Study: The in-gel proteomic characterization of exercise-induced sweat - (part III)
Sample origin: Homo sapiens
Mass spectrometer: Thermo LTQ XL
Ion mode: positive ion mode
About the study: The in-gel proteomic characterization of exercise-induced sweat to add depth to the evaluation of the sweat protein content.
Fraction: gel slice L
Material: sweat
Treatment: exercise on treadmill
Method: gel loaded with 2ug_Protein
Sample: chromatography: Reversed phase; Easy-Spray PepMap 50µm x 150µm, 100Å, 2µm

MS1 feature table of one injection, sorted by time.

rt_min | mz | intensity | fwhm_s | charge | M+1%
27.83 | 559.019 | 1.5e4 | 63 | - | -
27.83 | 366.138 | 1.4e4 | 32 | - | -
27.97 | 368.008 | 7.4e4 | 195 | - | -
27.97 | 902.639 | 5.1e4 | 32 | - | -
27.97 | 369.984 | 3.7e4 | 194 | - | -
27.97 | 706.103 | 2.2e4 | 48 | - | -
27.97 | 584.064 | 1.4e4 | 125 | - | -
28.10 | 539.034 | 1.3e4 | 95 | - | -
28.10 | 361.024 | 1.0e4 | 251 | - | -
28.23 | 399.016 | 3.2e4 | 163 | - | -
28.23 | 529.058 | 2.2e4 | 78 | - | -
28.23 | 574.038 | 1.7e4 | 47 | - | -
28.23 | 772.336 | 1.3e4 | 101 | - | -
28.23 | 531.034 | 1.2e4 | 62 | - | -
28.23 | 472.996 | 7.2e3 | 49 | - | -
28.37 | 870.896 | 4.9e4 | 33 | 2 | 148
28.37 | 362.011 | 4.8e4 | 259 | - | -
28.37 | 871.648 | 4.0e4 | 47 | - | -
28.37 | 868.882 | 2.2e4 | 33 | - | -
28.37 | 507.076 | 1.5e4 | 93 | - | -
28.37 | 418.993 | 9.0e3 | 179 | - | -
28.51 | 926.921 | 4.9e4 | 47 | - | -
28.64 | 520.279 | 6.8e4 | 38 | - | -
28.64 | 732.388 | 3.3e4 | 46 | - | -
28.64 | 752.365 | 2.9e4 | 30 | - | -
28.64 | 664.838 | 2.3e4 | 46 | - | -
28.64 | 488.928 | 1.6e4 | 38 | - | -
28.64 | 519.137 | 1.0e4 | 179 | - | -
28.75 | 415.209 | 1.7e4 | 22 | - | -
28.75 | 412.028 | 1.3e4 | 54 | - | -
28.87 | 410.031 | 5.8e4 | 83 | - | -
28.87 | 432.884 | 9.8e3 | 131 | - | -
29.00 | 954.975 | 4.8e4 | 24 | - | -
29.00 | 914.403 | 4.1e4 | 31 | - | -
29.00 | 745.883 | 3.9e4 | 31 | - | -
29.00 | 432.013 | 2.7e4 | 53 | - | -
29.00 | 954.474 | 2.1e4 | 38 | - | -
29.00 | 504.105 | 1.7e4 | 123 | - | -
29.00 | 607.003 | 1.3e4 | 178 | - | -
29.00 | 418.065 | 6.9e3 | 60 | - | -
29.13 | 711.953 | 6.0e4 | 23 | 3 | 99
29.13 | 768.852 | 3.9e4 | 23 | - | -
29.13 | 684.122 | 3.2e4 | 45 | - | -
29.13 | 357.065 | 2.2e4 | 241 | - | -
29.27 | 380.021 | 3.9e4 | 263 | - | -
29.27 | 446.118 | 9.6e3 | 208 | - | -
29.39 | 926.920 | 3.7e4 | 38 | 2 | 72
29.39 | 666.531 | 2.8e4 | 22 | - | -
29.39 | 661.336 | 2.0e4 | 30 | - | -
29.39 | 824.003 | 1.2e4 | 61 | - | -
29.39 | 647.948 | 1.2e4 | 38 | - | -
29.39 | 612.999 | 9.4e3 | 46 | - | -
29.39 | 560.968 | 9.0e3 | 125 | - | -
29.39 | 461.106 | 8.6e3 | 38 | - | -
29.64 | 387.979 | 3.8e4 | 246 | - | -
29.64 | 972.935 | 2.9e4 | 30 | - | -
29.64 | 357.947 | 1.1e4 | 170 | - | -
29.64 | 625.006 | 1.1e4 | 116 | - | -
29.64 | 631.318 | 1.0e4 | 39 | - | -
29.77 | 682.106 | 6.9e4 | 107 | 1 | 32
29.77 | 471.073 | 5.1e4 | 130 | 1 | 28
29.77 | 706.067 | 2.0e4 | 107 | - | -
29.77 | 726.071 | 1.5e4 | 107 | - | -
29.77 | 377.980 | 1.4e4 | 203 | - | -
29.90 | 580.813 | 5.4e4 | 23 | - | -
29.90 | 1159.617 | 4.2e4 | 23 | 1 | 77
29.90 | 673.267 | 3.0e4 | 39 | - | -
29.90 | 661.356 | 2.7e4 | 32 | 3 | 91
29.90 | 373.996 | 2.5e4 | 247 | - | -
29.90 | 611.025 | 2.4e4 | 163 | - | -
29.90 | 451.973 | 2.2e4 | 227 | - | -
29.90 | 555.025 | 1.8e4 | 207 | - | -
29.90 | 355.986 | 1.7e4 | 238 | - | -
29.90 | 673.601 | 1.6e4 | 55 | - | -
29.90 | 355.971 | 1.1e4 | 130 | - | -
29.90 | 509.019 | 9.5e3 | 93 | - | -
30.02 | 975.496 | 5.8e4 | 32 | 1 | 57
30.02 | 725.956 | 5.8e4 | 47 | 3 | 84
30.02 | 488.251 | 3.7e4 | 24 | - | -
30.02 | 358.160 | 2.5e4 | 32 | - | -
30.02 | 495.050 | 2.1e4 | 203 | - | -
30.02 | 593.262 | 2.1e4 | 32 | - | -
30.02 | 858.411 | 1.9e4 | 69 | - | -
30.02 | 647.322 | 1.8e4 | 55 | - | -
30.02 | 415.181 | 1.7e4 | 32 | - | -
30.02 | 489.053 | 1.3e4 | 200 | - | -
30.02 | 592.996 | 1.2e4 | 246 | - | -
30.02 | 548.988 | 1.1e4 | 55 | - | -
30.16 | 623.012 | 5.5e4 | 195 | - | -
30.16 | 572.015 | 3.1e4 | 149 | - | -
30.16 | 663.327 | 2.8e4 | 63 | - | -
30.16 | 382.017 | 1.1e4 | 147 | - | -
30.16 | 772.333 | 1.1e4 | 55 | - | -
30.16 | 393.997 | 1.0e4 | 55 | - | -
30.16 | 780.030 | 8.6e3 | 109 | - | -
30.16 | 609.027 | 6.3e3 | 103 | - | -
30.29 | 590.293 | 6.1e4 | 24 | - | -
30.29 | 663.827 | 3.9e4 | 32 | - | -
30.29 | 684.121 | 3.5e4 | 39 | - | -
30.29 | 606.982 | 2.1e4 | 141 | - | -
30.29 | 621.301 | 1.7e4 | 47 | - | -
30.29 | 392.021 | 1.5e4 | 71 | - | -
30.29 | 788.109 | 1.3e4 | 88 | - | -
30.29 | 429.997 | 8.5e3 | 70 | - | -
30.29 | 408.017 | 7.2e3 | 71 | - | -
30.42 | 375.992 | 3.6e4 | 273 | - | -
30.42 | 387.052 | 3.5e4 | 80 | - | -
30.42 | 445.118 | 3.2e4 | 400 | - | -
30.42 | 411.010 | 1.8e4 | 72 | - | -
30.55 | 409.034 | 4.9e4 | 87 | - | -
30.55 | 441.884 | 3.6e4 | 39 | - | -
30.55 | 562.767 | 2.9e4 | 39 | - | -
30.55 | 806.383 | 1.5e4 | 47 | - | -
30.55 | 515.036 | 1.2e4 | 149 | - | -
30.55 | 411.029 | 9.3e3 | 39 | - | -
30.68 | 594.276 | 4.1e4 | 23 | 3 | 98
30.68 | 493.962 | 1.4e4 | 246 | - | -
30.68 | 730.971 | 9.9e3 | 103 | - | -
30.68 | 432.884 | 8.5e3 | 72 | - | -
30.81 | 726.625 | 4.2e4 | 23 | - | -
30.81 | 807.344 | 2.5e4 | 157 | - | -
30.94 | 740.047 | 7.1e4 | 40 | 3 | 113
30.94 | 575.964 | 9.8e3 | 48 | - | -
31.08 | 390.143 | 3.7e4 | 64 | - | -
31.08 | 1021.405 | 3.0e4 | 40 | - | -
31.08 | 748.290 | 2.5e4 | 40 | - | -
31.08 | 629.029 | 2.2e4 | 246 | - | -
31.08 | 908.320 | 2.2e4 | 63 | - | -
31.08 | 567.747 | 1.3e4 | 48 | - | -
31.08 | 794.385 | 1.2e4 | 48 | - | -
31.08 | 906.463 | 1.2e4 | 109 | - | -
31.22 | 704.834 | 5.6e4 | 56 | - | -
31.22 | 563.447 | 5.5e4 | 24 | 3 | 61
31.22 | 904.897 | 2.7e4 | 64 | 2 | 93
31.22 | 708.335 | 1.8e4 | 41 | - | -
31.35 | 563.281 | 4.8e4 | 32 | 2 | 70
31.48 | 544.276 | 5.6e4 | 24 | 2 | 71
31.48 | 1087.546 | 4.4e4 | 24 | - | -
31.48 | 1042.840 | 4.2e4 | 44 | - | -
31.48 | 976.463 | 2.9e4 | 37 | - | -
31.48 | 870.500 | 2.2e4 | 44 | - | -
31.48 | 446.258 | 1.3e4 | 44 | - | -
31.48 | 860.633 | 1.2e4 | 37 | - | -
31.48 | 403.952 | 1.1e4 | 203 | - | -
31.62 | 782.359 | 4.5e4 | 30 | - | -
31.62 | 1003.419 | 1.7e4 | 37 | - | -
31.75 | 362.011 | 5.0e4 | 102 | - | -
31.75 | 675.683 | 3.0e4 | 68 | 3 | 106
31.75 | 371.962 | 1.5e4 | 263 | - | -
31.86 | 630.217 | 7.3e4 | 28 | - | -
31.86 | 729.284 | 7.3e4 | 20 | - | -
31.86 | 488.143 | 7.0e4 | 20 | - | -
31.86 | 575.296 | 6.8e4 | 20 | 2 | 51
31.86 | 1025.475 | 6.6e4 | 20 | - | -
31.86 | 622.666 | 6.3e4 | 20 | - | -
31.86 | 822.407 | 5.2e4 | 28 | - | -
31.86 | 1210.686 | 5.0e4 | 20 | - | -
31.86 | 895.632 | 4.7e4 | 43 | - | -
31.86 | 618.813 | 4.1e4 | 28 | - | -
31.86 | 480.218 | 4.1e4 | 28 | - | -
31.86 | 921.475 | 2.6e4 | 28 | - | -
31.86 | 852.412 | 2.5e4 | 55 | - | -
31.86 | 860.385 | 1.4e4 | 59 | - | -
31.86 | 426.046 | 8.2e3 | 139 | - | -
31.97 | 809.377 | 6.6e4 | 35 | 1 | 36
31.97 | 402.003 | 1.6e4 | 254 | - | -
31.97 | 787.859 | 1.4e4 | 36 | - | -
32.09 | 740.391 | 6.3e4 | 22 | - | -
32.09 | 927.420 | 4.4e4 | 52 | - | -
32.09 | 1171.615 | 3.6e4 | 42 | - | -
32.09 | 612.299 | 3.5e4 | 35 | - | -
32.09 | 1002.418 | 2.6e4 | 102 | 2 | 119
32.09 | 364.006 | 9.7e3 | 59 | - | -
32.21 | 694.866 | 2.8e4 | 42 | - | -
32.21 | 905.346 | 1.8e4 | 78 | - | -
32.34 | 781.381 | 3.8e4 | 56 | - | -
32.34 | 381.005 | 3.8e4 | 149 | - | -
32.47 | 603.804 | 4.3e4 | 49 | 2 | 62
32.47 | 360.027 | 1.7e4 | 62 | - | -
32.47 | 611.967 | 1.6e4 | 49 | - | -
32.57 | 465.701 | 6.9e4 | 19 | - | -
32.57 | 1221.520 | 6.6e4 | 19 | - | -
32.57 | 573.878 | 5.9e4 | 27 | - | -
32.57 | 759.375 | 5.7e4 | 19 | - | -
32.57 | 817.311 | 5.4e4 | 27 | 1 | 37
32.57 | 880.325 | 5.2e4 | 19 | - | -
32.57 | 645.947 | 5.2e4 | 27 | - | -
32.57 | 433.185 | 4.7e4 | 19 | - | -
32.57 | 930.394 | 4.6e4 | 27 | - | -
32.57 | 1027.407 | 4.5e4 | 50 | - | -
32.57 | 631.623 | 4.4e4 | 19 | 3 | 81
32.57 | 987.391 | 4.3e4 | 19 | 2 | 93
32.57 | 746.378 | 3.7e4 | 50 | 2 | 65
32.57 | 997.393 | 3.6e4 | 27 | - | -
32.57 | 362.148 | 3.0e4 | 19 | - | -
32.57 | 404.983 | 2.0e4 | 79 | - | -
32.57 | 574.079 | 1.9e4 | 50 | - | -
32.57 | 519.186 | 1.9e4 | 50 | - | -
32.68 | 653.338 | 2.7e4 | 34 | 1 | 64
32.68 | 574.279 | 2.1e4 | 42 | - | -
32.79 | 492.004 | 1.2e4 | 50 | - | -
33.05 | 362.112 | 6.9e4 | 31 | - | -
33.05 | 802.464 | 6.3e4 | 31 | - | -
33.05 | 506.803 | 6.0e4 | 45 | - | -
33.05 | 699.332 | 5.6e4 | 64 | 2 | 121
33.05 | 915.548 | 5.4e4 | 31 | - | -
33.05 | 960.470 | 5.1e4 | 24 | - | -
33.05 | 1073.555 | 4.8e4 | 24 | - | -
33.05 | 666.378 | 2.9e4 | 31 | - | -
33.31 | 415.035 | 3.3e4 | 1992 | - | -
33.31 | 554.269 | 3.0e4 | 98 | - | -
33.44 | 726.355 | 7.1e4 | 45 | - | -
33.44 | 926.418 | 5.5e4 | 62 | 1 | 50
33.44 | 849.404 | 5.1e4 | 57 | - | -
33.44 | 1017.493 | 3.9e4 | 45 | - | -
33.44 | 446.239 | 3.4e4 | 45 | - | -
33.44 | 647.314 | 2.7e4 | 51 | - | -
33.44 | 753.353 | 2.5e4 | 52 | - | -
33.54 | 1043.428 | 5.4e4 | 27 | - | -
33.54 | 689.294 | 4.5e4 | 46 | - | -
33.66 | 916.477 | 2.3e4 | 54 | - | -
33.77 | 362.995 | 4.2e4 | 186 | - | -
33.77 | 931.791 | 3.9e4 | 25 | - | -
33.87 | 921.380 | 7.0e4 | 19 | - | -
33.87 | 390.233 | 6.7e4 | 32 | - | -
33.87 | 854.893 | 6.4e4 | 19 | - | -
33.87 | 611.589 | 5.6e4 | 19 | 3 | 64
33.87 | 930.368 | 4.7e4 | 19 | 2 | 76
33.87 | 868.894 | 4.5e4 | 19 | - | -
33.87 | 1348.561 | 4.4e4 | 27 | - | -
33.87 | 709.351 | 4.3e4 | 25 | - | -
33.87 | 536.279 | 3.9e4 | 19 | - | -
33.87 | 660.005 | 3.7e4 | 84 | - | -
33.87 | 834.308 | 3.4e4 | 35 | - | -
33.87 | 951.800 | 3.0e4 | 27 | - | -
33.87 | 887.338 | 2.7e4 | 54 | - | -
33.87 | 645.289 | 2.7e4 | 46 | - | -
33.87 | 607.262 | 2.4e4 | 27 | - | -
34.08 | 969.383 | 3.1e4 | 36 | - | -
34.21 | 480.217 | 1.1e4 | 61 | - | -
34.35 | 897.439 | 7.2e4 | 30 | 3 | 196
34.35 | 831.069 | 3.7e4 | 38 | - | -
34.35 | 898.785 | 3.2e4 | 38 | - | -
34.35 | 545.012 | 2.2e4 | 61 | - | -
34.35 | 895.386 | 1.7e4 | 46 | - | -
34.35 | 968.921 | 1.5e4 | 46 | - | -
34.35 | 430.886 | 1.3e4 | 54 | - | -
34.46 | 709.356 | 7.0e4 | 38 | - | -
34.46 | 357.066 | 1.9e4 | 605 | - | -
34.59 | 971.921 | 1.2e4 | 46 | - | -
34.59 | 1097.091 | 9.0e3 | 77 | - | -
34.72 | 560.295 | 3.4e4 | 54 | - | -
34.72 | 647.314 | 1.2e4 | 86 | - | -
34.84 | 384.977 | 2.4e4 | 218 | - | -
34.84 | 911.906 | 2.4e4 | 39 | - | -
34.98 | 574.066 | 6.3e4 | 31 | - | -
34.98 | 573.566 | 4.9e4 | 31 | - | -
34.98 | 741.432 | 3.9e4 | 39 | - | -
34.98 | 559.548 | 2.0e4 | 55 | - | -
34.98 | 806.460 | 1.6e4 | 46 | - | -
34.98 | 746.882 | 1.1e4 | 31 | - | -
35.10 | 554.268 | 3.1e4 | 31 | - | -
35.23 | 676.640 | 5.6e4 | 24 | - | -
35.23 | 629.120 | 4.0e4 | 47 | - | -
35.23 | 644.790 | 8.6e3 | 56 | - | -
35.78 | 762.055 | 3.2e4 | 55 | - | -
35.78 | 607.532 | 2.8e4 | 62 | - | -
35.78 | 723.311 | 2.6e4 | 30 | - | -
35.89 | 1041.498 | 4.8e4 | 22 | - | -
35.89 | 758.412 | 4.0e4 | 30 | - | -
35.89 | 389.181 | 3.3e4 | 55 | - | -
35.89 | 1004.819 | 2.0e4 | 70 | - | -
35.89 | 360.026 | 1.3e4 | 135 | - | -
36.01 | 1062.987 | 4.4e4 | 55 | - | -
36.01 | 682.838 | 4.0e4 | 24 | 2 | 78
36.01 | 759.163 | 1.8e4 | 95 | - | -
36.15 | 798.371 | 4.1e4 | 32 | - | -
36.28 | 938.110 | 4.3e4 | 24 | - | -
36.28 | 675.027 | 2.5e4 | 79 | - | -
36.42 | 823.442 | 7.2e4 | 39 | - | -
36.42 | 967.194 | 2.3e4 | 23 | - | -
36.42 | 560.046 | 1.2e4 | 87 | - | -
36.42 | 632.351 | 1.1e4 | 48 | - | -
36.54 | 659.154 | 2.8e4 | 47 | - | -
36.67 | 768.058 | 6.7e4 | 31 | - | -
36.67 | 867.094 | 4.7e4 | 24 | - | -
36.67 | 632.551 | 1.8e4 | 48 | - | -
36.67 | 1082.555 | 1.7e4 | 48 | - | -
36.80 | 876.438 | 6.9e4 | 32 | 3 | 119
36.80 | 991.269 | 5.9e4 | 63 | - | -
36.80 | 991.669 | 4.2e4 | 125 | - | -
36.80 | 991.469 | 4.0e4 | 33 | - | -
36.80 | 1205.544 | 3.9e4 | 25 | 1 | 97
36.80 | 457.740 | 3.6e4 | 25 | 2 | 30
36.94 | 1061.512 | 6.1e4 | 25 | 2 | 103
36.94 | 893.469 | 5.4e4 | 25 | - | -
36.94 | 1097.092 | 5.1e4 | 25 | - | -
36.94 | 802.072 | 5.1e4 | 25 | 3 | 116
36.94 | 731.395 | 4.6e4 | 48 | 3 | 107
36.94 | 1202.609 | 3.3e4 | 47 | - | -
36.94 | 701.018 | 2.7e4 | 25 | - | -
37.08 | 1037.522 | 4.5e4 | 25 | - | -
37.22 | 968.058 | 2.0e4 | 141 | - | -
37.35 | 1004.990 | 6.6e4 | 39 | 2 | 80
37.35 | 389.181 | 6.1e4 | 62 | - | -
37.35 | 893.415 | 6.0e4 | 46 | - | -
37.35 | 822.378 | 5.3e4 | 63 | - | -
37.35 | 939.466 | 3.6e4 | 38 | - | -
37.35 | 575.280 | 3.4e4 | 55 | - | -
37.35 | 934.925 | 2.3e4 | 78 | - | -
37.35 | 803.407 | 1.7e4 | 70 | - | -
37.47 | 993.870 | 5.8e4 | 84 | - | -
37.47 | 993.672 | 5.7e4 | 67 | - | -
37.47 | 370.026 | 3.9e4 | 60 | - | -
37.47 | 441.955 | 3.3e4 | 45 | - | -
37.47 | 488.248 | 3.3e4 | 76 | - | -
37.47 | 539.975 | 3.2e4 | 45 | - | -
37.47 | 453.982 | 3.1e4 | 59 | - | -
37.47 | 461.959 | 1.7e4 | 59 | - | -
37.47 | 635.355 | 1.3e4 | 52 | - | -
37.59 | 994.072 | 5.9e4 | 37 | - | -
37.59 | 994.271 | 5.5e4 | 67 | - | -
37.59 | 432.000 | 5.5e4 | 67 | - | -
37.59 | 1012.136 | 4.9e4 | 23 | 3 | 121
37.59 | 905.474 | 4.7e4 | 30 | - | -
37.59 | 425.983 | 4.5e4 | 75 | - | -
37.59 | 1350.645 | 4.3e4 | 44 | - | -
37.59 | 1008.143 | 3.9e4 | 23 | - | -
37.59 | 1510.215 | 3.6e4 | 23 | 2 | 157
37.59 | 411.994 | 3.4e4 | 52 | - | -
37.59 | 547.748 | 2.4e4 | 67 | - | -
37.59 | 786.682 | 2.3e4 | 117 | - | -
37.59 | 405.062 | 2.3e4 | 67 | - | -
37.59 | 431.084 | 1.0e4 | 110 | - | -
37.72 | 1201.320 | 5.5e4 | 37 | - | -
37.72 | 903.183 | 4.4e4 | 85 | 2 | 86
37.72 | 744.072 | 4.4e4 | 23 | - | -
37.72 | 1201.821 | 3.5e4 | 102 | - | -
37.72 | 927.114 | 3.2e4 | 44 | - | -
37.72 | 970.659 | 2.4e4 | 44 | - | -
37.85 | 678.017 | 6.7e4 | 22 | - | -
37.85 | 733.773 | 5.6e4 | 46 | - | -
37.85 | 1359.724 | 4.8e4 | 22 | - | -
37.85 | 678.351 | 3.9e4 | 22 | - | -
37.85 | 970.431 | 3.4e4 | 37 | - | -
37.85 | 680.363 | 2.8e4 | 44 | - | -
37.85 | 894.957 | 2.6e4 | 46 | 2 | 161
37.85 | 707.416 | 2.2e4 | 69 | - | -
37.85 | 577.125 | 1.3e4 | 67 | - | -
37.97 | 646.825 | 6.6e4 | 37 | 2 | 72
37.97 | 413.189 | 3.6e4 | 21 | - | -
37.97 | 645.340 | 3.5e4 | 77 | 3 | 147
37.97 | 967.507 | 2.0e4 | 46 | 2 | 87
38.08 | 932.949 | 7.4e4 | 37 | - | -
38.08 | 488.306 | 6.6e4 | 22 | - | -
38.08 | 1230.836 | 6.0e4 | 38 | - | -
38.08 | 1231.088 | 5.6e4 | 22 | - | -
38.08 | 946.569 | 4.5e4 | 22 | - | -
38.08 | 597.282 | 4.4e4 | 45 | 2 | 61
38.08 | 1194.562 | 3.8e4 | 62 | - | -
38.08 | 1231.339 | 3.4e4 | 30 | - | -
38.08 | 982.065 | 3.3e4 | 54 | - | -
38.08 | 982.266 | 2.8e4 | 88 | - | -
38.08 | 967.858 | 2.8e4 | 109 | - | -
38.08 | 1202.323 | 2.2e4 | 46 | - | -
38.08 | 1014.463 | 1.6e4 | 69 | - | -
38.08 | 979.065 | 1.4e4 | 112 | - | -
38.20 | 981.466 | 2.5e4 | 71 | - | -
38.20 | 967.261 | 1.6e4 | 38 | - | -
38.20 | 1013.465 | 1.5e4 | 95 | - | -
38.34 | 646.009 | 2.7e4 | 77 | - | -
38.34 | 967.659 | 2.5e4 | 158 | - | -
38.34 | 958.455 | 2.4e4 | 38 | - | -
38.34 | 958.654 | 2.0e4 | 182 | - | -
38.34 | 588.277 | 1.8e4 | 77 | - | -
38.34 | 539.048 | 1.6e4 | 40 | - | -
38.48 | 1203.572 | 7.2e4 | 40 | 3 | 155
38.48 | 896.901 | 6.8e4 | 33 | 2 | 78
38.48 | 990.672 | 6.6e4 | 48 | - | -
38.48 | 1205.075 | 6.1e4 | 25 | 2 | 100
38.48 | 840.193 | 5.9e4 | 33 | - | -
38.48 | 903.432 | 5.7e4 | 40 | - | -
38.48 | 990.471 | 4.1e4 | 66 | 1 | 52
38.48 | 1204.824 | 3.8e4 | 32 | 2 | 122
38.48 | 1014.869 | 2.7e4 | 32 | - | -
38.48 | 966.864 | 1.8e4 | 64 | - | -
38.48 | 990.271 | 1.8e4 | 128 | - | -
38.61 | 939.158 | 5.8e4 | 24 | 3 | 201
38.61 | 798.372 | 4.1e4 | 40 | 1 | 40
38.61 | 824.441 | 3.6e4 | 24 | 2 | 106
38.61 | 873.976 | 2.3e4 | 40 | - | -
38.61 | 909.494 | 1.8e4 | 32 | 2 | 73
38.74 | 990.871 | 5.9e4 | 127 | - | -
38.74 | 932.949 | 5.7e4 | 40 | - | -
38.74 | 823.396 | 5.6e4 | 24 | - | -
38.74 | 911.904 | 3.1e4 | 24 | - | -
38.74 | 823.563 | 2.6e4 | 58 | - | -
38.74 | 902.933 | 2.3e4 | 111 | - | -
38.74 | 1095.498 | 2.3e4 | 64 | - | -
38.74 | 1080.181 | 1.7e4 | 49 | - | -
